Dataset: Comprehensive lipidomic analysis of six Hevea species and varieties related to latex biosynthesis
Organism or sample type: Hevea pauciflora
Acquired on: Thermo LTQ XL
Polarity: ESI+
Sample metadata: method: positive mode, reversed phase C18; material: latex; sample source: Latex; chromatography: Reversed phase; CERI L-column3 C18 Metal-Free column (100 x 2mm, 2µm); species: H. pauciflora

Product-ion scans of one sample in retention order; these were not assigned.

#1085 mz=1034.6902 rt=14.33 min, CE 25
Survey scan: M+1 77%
* 1034.6918[100]
* 1023.5263[43]
* 108.0884[37]
* 187.1751[36]
* 845.6503[32]
* 351.3631[31]
* 435.3615[31]
* 100.0263[31]
* 124.9842[30]
* 342.4242[30]
* 632.8589[30]
* 164.0093[29]
* 537.6481[29]
* 193.1991[28]
* 273.8361[28]
* 489.5294[27]
* 114.1470[27]
* 374.4631[27]

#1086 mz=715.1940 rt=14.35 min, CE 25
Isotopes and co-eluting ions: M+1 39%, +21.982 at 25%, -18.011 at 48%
* 697.1842[100]
* 121.0281[67]
* 149.8542[18]
* 473.5048[16]
* 425.9859[15]
* 460.7899[15]
* 517.1345[15]
* 130.0134[14]
* 214.1321[14]
* 273.2769[13]
* 190.2107[13]
* 464.3680[12]

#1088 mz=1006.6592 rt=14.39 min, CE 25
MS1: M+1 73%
* 653.2584[100]
* 709.3142[53]
* 765.3807[50]
* 500.2764[47]
* 453.1509[39]
* 214.0229[39]
* 188.9499[37]
* 485.9016[36]
* 119.0679[35]
* 195.9249[34]
* 886.2625[34]
* 169.1207[32]
* 449.2357[31]

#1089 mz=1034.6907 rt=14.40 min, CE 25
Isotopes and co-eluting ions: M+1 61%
* 1034.6859[100]
* 651.0868[44]
* 156.0290[34]
* 674.7513[33]
* 311.9958[29]
* 812.1763[29]
* 445.1551[29]
* 694.9788[29]
* 169.9429[26]

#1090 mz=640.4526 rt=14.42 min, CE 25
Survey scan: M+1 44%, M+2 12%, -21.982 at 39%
* 640.4532[100]
* 621.1437[2]
* 326.3396[2]
* 305.9307[2]
* 272.8516[2]
* 342.9601[2]
* 115.0715[1]

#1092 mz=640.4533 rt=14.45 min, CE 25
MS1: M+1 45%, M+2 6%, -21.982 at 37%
* 640.4534[100]
* 621.1481[2]
* 307.0758[2]
* 122.9549[2]
* 345.0017[2]
* 113.9176[2]
* 177.0486[2]
* 154.8353[1]
* 301.3023[1]
* 198.8210[1]
* 193.8671[1]

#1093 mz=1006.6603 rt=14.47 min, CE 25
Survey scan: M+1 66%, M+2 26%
* 635.2452[100]
* 893.2591[98]
* 709.3203[96]
* 567.5132[87]
* 923.3142[85]
* 353.3039[82]
* 742.2736[81]
* 685.6060[78]
* 417.6759[77]

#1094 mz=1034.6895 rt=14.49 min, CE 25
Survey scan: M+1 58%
* 122.0765[100]
* 305.3428[98]
* 244.8907[97]
* 189.8071[95]
* 119.8931[93]

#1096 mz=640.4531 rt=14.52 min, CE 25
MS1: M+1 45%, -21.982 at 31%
* 640.4539[100]
* 621.1553[5]
* 546.8068[3]
* 576.9323[3]
* 571.4985[3]
* 226.1071[3]
* 453.2049[3]
* 546.5488[3]
* 177.1410[3]
* 118.1063[3]
* 571.4444[2]
* 177.1312[2]

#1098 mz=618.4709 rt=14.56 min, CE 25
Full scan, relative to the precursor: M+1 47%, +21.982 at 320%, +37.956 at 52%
* 115.0670[100]
* 367.2128[91]
* 532.2772[85]
* 410.2641[77]
* 284.1552[75]
* 337.2724[72]

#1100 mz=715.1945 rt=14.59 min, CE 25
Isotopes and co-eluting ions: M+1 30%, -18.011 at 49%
* 121.0280[100]
* 697.1849[89]
* 468.4805[15]
* 637.6631[14]
* 418.2015[13]
* 168.1814[13]
* 554.9572[12]
* 109.0143[12]
* 713.3308[12]

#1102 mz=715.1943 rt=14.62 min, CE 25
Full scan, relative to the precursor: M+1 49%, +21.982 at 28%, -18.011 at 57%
* 697.1826[100]
* 121.0282[73]
* 376.0091[13]
* 342.8996[13]
* 688.8767[13]
* 286.1607[13]
* 572.9660[12]
* 132.0097[12]
* 209.0846[11]
* 338.9929[11]
* 269.8329[11]
* 146.8190[10]
* 618.1384[10]

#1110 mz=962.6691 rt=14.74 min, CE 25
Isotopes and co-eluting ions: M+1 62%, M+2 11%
* 962.6697[100]
* 275.2428[14]
* 593.3087[12]
* 600.0718[11]
* 906.1257[11]
* 737.6901[10]
* 884.6814[10]
* 618.9002[10]
* 286.0208[10]
* 597.4582[9]
* 408.6615[9]
* 140.0610[8]
* 340.9676[8]

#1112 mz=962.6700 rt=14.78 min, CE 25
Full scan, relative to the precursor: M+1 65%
* 962.6674[100]
* 415.1807[7]
* 538.1196[5]
* 111.9898[5]
* 265.2166[5]
* 101.0027[5]
* 347.7475[4]
* 333.3737[4]

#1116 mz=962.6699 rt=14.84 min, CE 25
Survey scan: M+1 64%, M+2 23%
* 962.6666[100]
* 693.3695[5]
* 527.3079[4]
* 917.3525[4]
* 637.3086[4]
* 581.2228[4]
* 392.4357[4]
* 607.7549[4]
* 120.9021[4]
* 956.6218[4]
* 299.7594[4]
* 362.0163[4]
* 534.3828[4]
* 106.9626[4]
* 466.0583[3]
* 360.8826[3]
* 112.9104[3]

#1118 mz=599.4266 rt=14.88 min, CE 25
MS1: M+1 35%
* 599.4272[100]
* 502.9706[2]
* 287.8051[2]
* 587.0781[2]
* 533.6035[2]
* 236.7406[2]
* 556.9967[2]
* 443.1447[2]
* 208.0787[2]
* 160.0849[2]
* 420.1781[2]
* 110.9529[2]

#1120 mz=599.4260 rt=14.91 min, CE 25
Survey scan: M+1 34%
* 599.4274[100]
* 443.0857[3]
* 246.7801[3]
* 214.9464[2]
* 240.2438[2]
* 318.9793[2]
* 304.7530[2]

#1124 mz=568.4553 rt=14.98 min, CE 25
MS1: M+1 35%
* 568.4565[100]
* 368.3527[56]
* 123.1164[12]
* 369.3541[10]
* 311.2947[6]
* 198.9989[4]
* 112.8901[4]
* 188.1405[4]
* 181.8358[4]
* 403.9759[4]
* 496.4295[4]
* 191.1662[3]

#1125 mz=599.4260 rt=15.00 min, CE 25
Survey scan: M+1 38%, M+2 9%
* 599.4274[100]
* 114.0984[7]
* 517.1146[7]
* 547.9912[7]
* 405.4868[7]
* 462.4925[7]
* 183.9825[7]
* 570.2233[6]
* 143.9020[6]
* 429.2953[6]
* 449.4059[6]
* 449.4613[6]
* 128.8463[5]
* 128.8391[5]
* 299.2117[5]

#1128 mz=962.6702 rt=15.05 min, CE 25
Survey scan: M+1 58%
* 962.6592[100]
* 462.7077[44]
* 802.1371[41]
* 499.1845[38]
* 517.1977[38]
* 542.3847[38]
* 230.9025[37]
* 298.1747[36]
* 555.4061[36]
* 328.2437[36]
* 356.8543[35]
* 185.1979[35]
* 105.0426[34]
* 910.8387[32]
* 640.4563[32]

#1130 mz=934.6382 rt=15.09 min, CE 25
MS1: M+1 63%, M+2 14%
* 527.2955[100]
* 325.8218[49]
* 588.1276[43]
* 220.2660[42]
* 146.9726[42]
* 639.4473[40]
* 496.4439[40]
* 148.8727[38]
* 903.4163[36]
* 115.0659[35]

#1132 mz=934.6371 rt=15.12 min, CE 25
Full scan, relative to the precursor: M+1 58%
* 527.3012[100]
* 415.1765[95]
* 475.9282[73]
* 675.3536[70]
* 544.4376[68]
* 757.0319[67]
* 131.8637[64]
* 534.7668[62]
* 811.1698[62]
* 294.0302[59]
* 345.0712[57]
* 441.4371[54]

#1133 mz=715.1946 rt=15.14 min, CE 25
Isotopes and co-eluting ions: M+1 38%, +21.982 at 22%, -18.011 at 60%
* 697.1824[100]
* 121.0279[99]
* 142.8128[15]
* 711.3722[12]
* 195.8887[11]
* 612.2964[11]
* 117.1421[11]
* 227.9510[11]
* 208.9822[10]
* 209.8509[10]

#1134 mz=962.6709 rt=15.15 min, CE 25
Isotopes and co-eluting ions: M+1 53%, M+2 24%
* 962.6657[100]
* 200.1557[75]
* 444.8141[74]
* 858.0818[73]
* 198.9742[70]
* 843.3477[69]
* 460.1192[68]
* 813.2696[67]
* 460.9163[65]
* 327.9591[63]
* 259.8979[61]
* 273.9384[61]
* 238.9492[58]
* 171.2017[58]
* 754.0480[57]
* 124.1143[55]

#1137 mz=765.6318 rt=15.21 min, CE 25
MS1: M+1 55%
* 765.6306[100]
* 116.1066[32]
* 368.1945[9]
* 636.3744[8]
* 419.8808[8]
* 359.3859[8]
* 225.1936[8]
* 188.1238[8]
* 178.9385[8]
* 259.9715[7]
* 182.9377[7]
* 102.0090[6]

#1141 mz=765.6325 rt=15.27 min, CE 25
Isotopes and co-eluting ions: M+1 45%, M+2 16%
* 765.6320[100]
* 116.1065[19]
* 535.0601[8]
* 112.1198[7]
* 168.9579[6]
* 100.0700[6]
* 449.7701[6]
* 545.0908[6]
* 108.1354[6]
* 644.4667[6]
* 415.4649[6]
* 185.8994[6]
* 141.1359[6]
* 108.1456[5]

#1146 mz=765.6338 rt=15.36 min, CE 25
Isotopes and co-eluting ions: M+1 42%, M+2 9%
* 765.6352[100]
* 116.1064[15]
* 649.1687[15]
* 172.9757[12]
* 233.9550[12]
* 656.3776[12]

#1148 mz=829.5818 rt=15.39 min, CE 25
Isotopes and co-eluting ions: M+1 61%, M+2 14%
* 303.3287[100]
* 323.8144[99]
* 652.0318[96]
* 527.5662[89]
* 156.2044[85]
* 606.9661[84]
* 825.5332[79]
* 247.9502[76]
* 305.2547[72]
* 126.0123[61]

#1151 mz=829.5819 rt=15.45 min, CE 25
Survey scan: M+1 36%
* 566.5378[100]
* 139.4148[92]
* 101.7225[89]
* 752.7072[88]
* 197.8565[85]

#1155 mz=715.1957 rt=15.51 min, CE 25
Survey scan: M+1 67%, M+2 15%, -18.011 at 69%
* 121.0277[100]
* 697.1802[88]
* 668.2789[15]
* 295.8970[14]
* 482.3934[14]
* 417.0491[13]
* 113.0966[13]
* 553.3824[13]
* 160.9055[13]
* 480.0219[13]
* 674.0891[13]
* 120.0106[12]

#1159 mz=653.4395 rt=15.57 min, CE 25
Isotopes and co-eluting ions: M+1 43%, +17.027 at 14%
* 119.0852[100]
* 653.4420[16]
* 250.9929[4]
* 150.9903[4]
* 379.9670[4]
* 175.8824[4]
* 200.8475[4]
* 420.0824[3]
* 183.1665[3]

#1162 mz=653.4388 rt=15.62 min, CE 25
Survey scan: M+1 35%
* 119.0852[100]
* 653.4391[20]
* 205.8063[3]
* 315.9716[3]
* 244.1148[3]
* 549.3494[3]
* 252.3058[2]
* 201.0997[2]
* 125.1683[2]
* 519.8662[2]
* 297.9748[2]
* 309.2908[2]
* 356.8151[2]

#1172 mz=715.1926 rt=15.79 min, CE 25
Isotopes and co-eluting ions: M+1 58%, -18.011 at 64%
* 697.1857[100]
* 121.0280[95]
* 616.3127[15]
* 590.2590[13]
* 446.3039[13]
* 336.6943[13]
* 104.0441[13]
* 391.0987[13]
* 193.8431[13]

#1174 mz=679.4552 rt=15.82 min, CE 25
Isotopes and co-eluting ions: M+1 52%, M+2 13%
* 119.0851[100]
* 679.4567[29]
* 133.0644[24]
* 474.5030[3]
* 185.0559[3]
* 194.0849[3]
* 111.0428[3]
* 281.2211[3]
* 249.0208[3]
* 429.7625[3]
* 205.9427[3]
* 258.1126[2]
* 120.8852[2]
* 512.7078[2]

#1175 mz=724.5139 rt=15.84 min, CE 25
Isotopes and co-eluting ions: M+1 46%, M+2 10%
* 119.0851[100]
* 679.4586[65]
* 724.5150[26]
* 345.8485[21]
* 716.9816[21]
* 559.7853[21]
* 585.0131[20]
* 224.9171[18]

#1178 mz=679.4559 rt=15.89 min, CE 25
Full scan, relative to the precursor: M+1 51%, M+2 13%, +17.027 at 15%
* 119.0851[100]
* 133.0645[24]
* 679.4548[23]
* 469.2615[4]
* 461.4687[4]
* 615.6519[3]
* 228.0369[3]
* 298.0139[3]
* 450.4246[3]
* 107.1437[3]
* 430.3821[3]

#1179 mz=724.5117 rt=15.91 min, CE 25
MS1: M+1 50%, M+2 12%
* 119.0850[100]
* 679.4556[56]
* 724.5148[31]
* 420.7022[25]
* 368.9428[25]
* 158.1244[24]
* 331.8453[24]
* 274.9893[23]
* 410.1971[21]

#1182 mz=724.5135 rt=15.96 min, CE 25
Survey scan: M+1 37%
* 160.0296[100]
* 682.0019[93]
* 601.4056[89]
* 648.3370[89]
* 595.0422[86]
* 140.0041[86]
* 289.9396[79]
* 531.6418[78]
* 338.8982[78]
* 275.8128[75]
* 213.7914[75]
* 183.8527[68]

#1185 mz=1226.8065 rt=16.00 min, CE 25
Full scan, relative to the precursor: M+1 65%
* 259.1688[100]
* 1129.9076[96]
* 890.5571[67]
* 711.5190[58]
* 704.3226[56]
* 496.6012[55]
* 232.7854[53]
* 264.7545[52]
* 990.4554[52]
* 540.2769[49]
* 128.9509[48]

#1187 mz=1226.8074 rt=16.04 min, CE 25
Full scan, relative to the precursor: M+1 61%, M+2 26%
* 259.1698[100]
* 1129.9193[93]
* 548.5875[62]
* 1192.4097[58]
* 489.4835[55]
* 220.8250[54]
* 607.2086[53]
* 599.2961[52]
* 716.5597[51]
* 357.9989[50]
* 570.8807[47]
* 125.9978[42]
* 113.8406[42]

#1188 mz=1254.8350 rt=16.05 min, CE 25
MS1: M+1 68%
* 259.1676[100]
* 111.9904[37]
* 382.4635[36]
* 1077.7673[34]
* 589.8484[34]
* 243.1408[34]
* 724.4634[33]
* 168.9307[33]
* 698.7529[32]
* 1179.6514[32]
* 1047.1466[32]
* 268.2248[32]
* 546.4164[31]
* 1139.1295[31]
* 233.8040[30]
* 291.3134[30]
* 754.4792[30]
* 806.5356[30]

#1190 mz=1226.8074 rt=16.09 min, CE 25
* 259.1667[100]
* 1129.9247[94]
* 1146.6282[78]
* 326.9499[73]
* 925.5555[71]
* 315.9377[70]
* 1172.2231[70]
* 466.0364[66]
* 364.8165[61]
* 144.8126[60]
* 779.9163[57]
* 337.7212[55]
* 219.9498[55]
* 627.3828[52]
* 1212.7063[51]

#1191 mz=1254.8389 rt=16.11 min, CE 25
* 259.1679[100]
* 1129.9044[71]
* 708.6823[42]
* 290.6901[38]
* 394.6626[38]
* 294.1299[37]
* 833.0950[36]
* 739.2469[35]
* 341.4206[35]
* 369.8333[33]
* 296.0139[33]
* 1085.5491[30]
* 277.3302[30]
* 266.2042[28]
* 544.7095[28]
* 178.0534[28]
* 1083.5549[28]
* 160.8667[28]

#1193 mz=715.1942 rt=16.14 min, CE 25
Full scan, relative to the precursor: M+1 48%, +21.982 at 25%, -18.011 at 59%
* 697.1855[100]
* 121.0280[83]
* 566.4328[16]
* 563.9494[14]
* 167.9035[14]
* 219.7524[13]
* 522.7023[12]
* 209.7793[12]
* 246.8848[12]
* 162.8403[12]
* 144.0979[11]
* 120.1378[11]
* 144.0926[11]
* 170.1405[10]

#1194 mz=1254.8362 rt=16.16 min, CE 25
* 259.1683[100]
* 1129.9236[63]
* 900.1514[32]
* 977.3958[31]
* 803.1916[30]
* 456.3147[30]
* 696.0249[30]
* 144.8157[27]
* 178.8148[26]
* 207.0630[25]
* 631.2390[24]
* 115.9525[24]
* 686.6725[24]
* 423.3326[23]
* 239.1290[23]

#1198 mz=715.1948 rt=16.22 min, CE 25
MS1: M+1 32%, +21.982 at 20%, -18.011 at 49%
* 121.0281[100]
* 697.1801[85]
* 162.0543[16]
* 461.9118[16]
* 211.8637[16]
* 511.2178[15]
* 117.1601[14]
* 546.0997[14]
* 688.4271[14]

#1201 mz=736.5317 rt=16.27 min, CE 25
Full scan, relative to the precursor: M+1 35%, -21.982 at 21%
* 736.5320[100]
* 137.9671[5]
* 360.8427[5]
* 236.2966[5]
* 654.5441[4]
* 107.9069[4]

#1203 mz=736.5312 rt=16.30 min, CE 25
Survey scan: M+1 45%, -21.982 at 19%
* 736.5317[100]
* 355.8616[4]
* 683.0170[4]
* 177.7961[3]
* 283.9989[3]
* 248.8385[3]
* 168.9432[3]
* 220.2615[3]
* 591.5229[3]
* 575.9037[3]

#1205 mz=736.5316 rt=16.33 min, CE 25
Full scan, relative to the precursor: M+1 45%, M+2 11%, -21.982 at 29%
* 736.5333[100]
* 678.0406[3]
* 353.2159[3]
* 169.2203[3]
* 697.0620[3]
* 165.0133[2]
* 507.9462[2]

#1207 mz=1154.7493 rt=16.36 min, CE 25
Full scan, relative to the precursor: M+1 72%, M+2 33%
* 745.2797[100]
* 1129.9264[90]
* 442.1822[68]
* 1106.6842[64]
* 138.9474[56]
* 371.0967[53]
* 900.4219[51]
* 801.3480[50]
* 252.1258[46]
* 392.3697[45]
* 248.9842[45]
* 889.7070[42]
* 691.3725[42]
* 196.1971[42]
* 109.9317[41]
* 691.4363[41]

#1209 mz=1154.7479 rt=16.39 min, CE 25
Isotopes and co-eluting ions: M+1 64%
* 745.2796[100]
* 1129.9471[81]
* 747.4215[67]
* 859.5297[50]
* 221.1192[49]
* 1106.6846[48]
* 425.1910[44]
* 415.1435[43]
* 469.7254[41]
* 248.0441[40]
* 603.4619[39]
* 550.3027[39]
* 970.6443[39]
* 994.5116[38]
* 236.1488[38]
* 524.6616[37]
* 312.7976[37]
* 182.8260[37]

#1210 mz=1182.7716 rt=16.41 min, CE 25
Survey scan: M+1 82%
* 1129.8152[100]
* 274.2782[51]
* 283.8548[45]
* 210.1409[44]
* 105.1222[42]

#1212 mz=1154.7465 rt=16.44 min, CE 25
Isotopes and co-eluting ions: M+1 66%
* 1129.8779[100]
* 747.4025[64]
* 675.3554[55]
* 1080.4360[54]
* 379.8745[54]
* 801.3448[45]
* 240.0294[45]
* 867.5100[42]
* 197.9893[42]
* 403.7113[42]
* 220.1059[41]

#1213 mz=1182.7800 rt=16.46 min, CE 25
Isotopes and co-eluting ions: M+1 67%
* 1129.8845[100]
* 1182.7649[97]
* 762.6275[75]
* 246.7929[68]
* 1106.6088[67]
* 239.9139[65]
* 319.3226[64]
* 502.9480[60]
* 596.8478[60]
* 727.8383[59]
* 283.8547[59]
* 166.9063[57]
* 425.1901[57]
* 656.3270[56]
* 159.0847[55]

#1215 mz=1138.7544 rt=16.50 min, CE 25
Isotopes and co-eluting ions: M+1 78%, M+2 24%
* 731.4130[100]
* 675.3539[84]
* 563.2250[83]
* 619.2867[72]
* 729.2885[42]
* 787.4728[36]
* 1129.8944[34]
* 785.3688[34]
* 174.8563[26]
* 849.1970[26]
* 137.8777[24]
* 404.6865[23]
* 156.1660[23]
* 841.4221[23]
* 1034.2961[22]
* 766.6693[21]
* 217.9904[21]
* 830.0566[20]

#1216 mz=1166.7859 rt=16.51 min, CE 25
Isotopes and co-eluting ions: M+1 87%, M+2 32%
* 1166.7822[100]
* 1129.9031[53]
* 680.2904[29]
* 453.8073[27]
* 539.2943[25]
* 1139.0798[24]
* 702.0715[24]
* 312.7535[24]
* 699.8002[23]
* 778.0690[23]
* 650.3494[22]
* 263.7618[22]

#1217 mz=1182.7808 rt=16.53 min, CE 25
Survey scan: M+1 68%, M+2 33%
* 1129.8918[100]
* 293.7253[58]
* 931.5127[55]
* 770.3873[54]
* 282.1141[53]
* 134.8307[52]
* 121.9402[51]
* 423.1707[50]
* 153.0139[48]
* 449.5375[48]
* 480.9908[47]
* 778.4009[46]
* 209.1031[45]
* 301.0482[44]
* 264.7292[44]
* 235.7930[44]
* 579.0229[41]

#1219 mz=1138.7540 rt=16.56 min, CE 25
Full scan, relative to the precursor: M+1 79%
* 563.2238[100]
* 675.3472[92]
* 731.4139[84]
* 619.2867[63]
* 729.2890[54]
* 787.4691[41]
* 841.4199[37]
* 1129.9144[35]
* 785.3612[26]
* 1106.6646[24]
* 797.4625[22]
* 359.0146[22]
* 719.4813[22]
* 554.5397[21]
* 391.0949[20]
* 850.4696[20]
* 330.3329[19]
* 441.5191[19]

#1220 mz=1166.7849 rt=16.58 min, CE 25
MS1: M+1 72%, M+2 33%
* 1166.7876[100]
* 1129.8473[94]
* 347.6695[55]
* 981.8950[48]
* 123.0415[46]
* 184.8100[45]
* 875.8301[44]
* 158.1063[41]
* 402.7478[40]
* 353.2960[40]
* 704.5746[40]
* 999.1318[39]
* 436.9866[35]

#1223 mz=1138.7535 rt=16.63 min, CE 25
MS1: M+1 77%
* 675.3527[100]
* 1129.9341[90]
* 563.2308[82]
* 731.4107[77]
* 619.2865[72]
* 729.2780[53]
* 608.3837[37]
* 582.7237[35]
* 640.2405[34]
* 664.8135[33]
* 755.7036[33]
* 669.1923[33]
* 257.9219[32]
* 1062.9943[31]
* 149.1915[30]

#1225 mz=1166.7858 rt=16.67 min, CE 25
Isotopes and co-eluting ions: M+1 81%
* 1129.8767[100]
* 408.1165[60]
* 1050.7794[54]
* 561.3687[48]
* 501.6501[46]
* 166.0814[46]
* 186.9589[43]
* 409.2704[42]

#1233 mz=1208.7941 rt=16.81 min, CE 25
* 257.1533[100]
* 201.0900[27]
* 783.4401[15]
* 712.3567[13]
* 856.7095[12]
* 511.9325[12]
* 799.7534[11]
* 947.4129[11]
* 390.1897[11]
* 583.8118[10]
* 711.9849[10]
* 266.0357[10]
* 513.1144[10]
* 176.9666[10]
* 264.9043[10]
* 211.1878[10]
* 300.9700[9]
* 926.7986[9]

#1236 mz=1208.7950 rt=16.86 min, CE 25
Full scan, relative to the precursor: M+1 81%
* 257.1544[100]
* 978.4563[93]
* 1132.2148[78]
* 888.0024[65]
* 243.3063[64]
* 953.1558[63]
* 1165.6042[59]
* 235.8022[54]
* 104.9678[53]

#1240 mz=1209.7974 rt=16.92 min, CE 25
* 259.1696[100]
* 257.1532[94]
* 1129.8831[49]
* 256.2718[38]
* 1106.6650[38]
* 747.5429[36]
* 549.5835[34]
* 1184.1776[34]
* 285.7435[34]
* 535.8635[34]
* 640.3637[33]
* 228.1578[33]
* 638.2728[31]
* 364.1367[31]
* 102.8644[30]

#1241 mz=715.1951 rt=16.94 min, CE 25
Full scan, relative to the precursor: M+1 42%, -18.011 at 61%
* 697.1844[100]
* 121.0281[95]
* 599.5016[28]
* 228.8366[15]
* 207.1970[13]
* 312.3153[13]
* 173.0164[13]
* 227.1110[13]
* 579.4048[13]
* 312.0130[12]
* 448.0305[12]
* 164.2094[11]
* 257.0557[11]
* 207.2103[11]

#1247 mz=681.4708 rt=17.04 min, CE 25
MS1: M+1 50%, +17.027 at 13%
* 119.0852[100]
* 681.4747[18]
* 459.8410[3]
* 188.8926[3]
* 644.3015[2]

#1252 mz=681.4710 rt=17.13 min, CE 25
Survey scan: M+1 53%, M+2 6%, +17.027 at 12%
* 119.0852[100]
* 681.4767[14]
* 166.3243[5]
* 376.4787[5]
* 167.7821[5]
* 211.5735[4]
* 229.2988[4]

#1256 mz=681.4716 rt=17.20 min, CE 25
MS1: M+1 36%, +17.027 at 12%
* 119.0850[100]
* 358.2522[9]
* 288.0598[9]
* 277.1060[9]
* 555.2372[9]
* 107.0123[8]
* 482.9720[8]
* 329.9965[8]
* 441.9887[8]

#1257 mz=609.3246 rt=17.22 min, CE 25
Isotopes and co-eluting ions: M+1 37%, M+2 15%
* 609.3243[100]
* 479.4444[7]
* 245.0409[7]
* 490.5011[7]
* 129.0215[7]
* 147.8319[7]
* 306.2638[7]
* 259.1805[7]
* 472.6825[6]
* 202.7848[6]
* 336.9464[6]
* 346.9072[6]
* 213.9950[6]

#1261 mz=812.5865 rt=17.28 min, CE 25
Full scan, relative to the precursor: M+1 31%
* 399.1659[100]
* 628.4133[97]
* 455.9330[87]
* 169.8284[64]
* 300.3474[64]
* 248.2846[60]

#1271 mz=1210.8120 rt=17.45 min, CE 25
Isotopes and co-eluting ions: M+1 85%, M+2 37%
* 259.1681[100]
* 1129.8763[4]
* 857.3995[4]
* 199.9090[3]
* 207.1424[3]
* 747.3856[3]
* 844.3543[3]
* 111.8573[3]
* 730.1146[3]
* 991.6790[3]
* 240.9497[3]
* 214.8206[3]
* 356.3349[3]
* 1011.6560[3]
* 726.9554[3]
* 582.6628[2]
* 670.2386[2]
* 200.0672[2]

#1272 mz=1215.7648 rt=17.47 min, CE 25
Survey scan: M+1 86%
* 1215.7622[100]
* 259.1683[80]
* 260.1713[47]
* 1129.9200[21]
* 549.5882[13]
* 658.8537[11]
* 375.7765[11]
* 133.8815[11]
* 118.9746[11]
* 932.1520[11]
* 693.2910[11]
* 584.8121[11]
* 297.0274[10]
* 686.9119[10]
* 753.7551[10]
* 308.7507[10]
* 126.9352[9]

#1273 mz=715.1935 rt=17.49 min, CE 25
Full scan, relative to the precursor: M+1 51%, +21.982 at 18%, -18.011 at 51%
* 697.1813[100]
* 121.0282[77]
* 346.3119[15]
* 338.3810[15]
* 660.2327[15]
* 224.2817[14]
* 224.8601[12]
* 150.0864[12]

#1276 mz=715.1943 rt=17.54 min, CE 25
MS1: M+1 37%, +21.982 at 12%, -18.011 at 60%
* 697.1861[100]
* 121.0277[72]
* 709.6879[16]
* 156.8438[13]
* 283.1783[12]
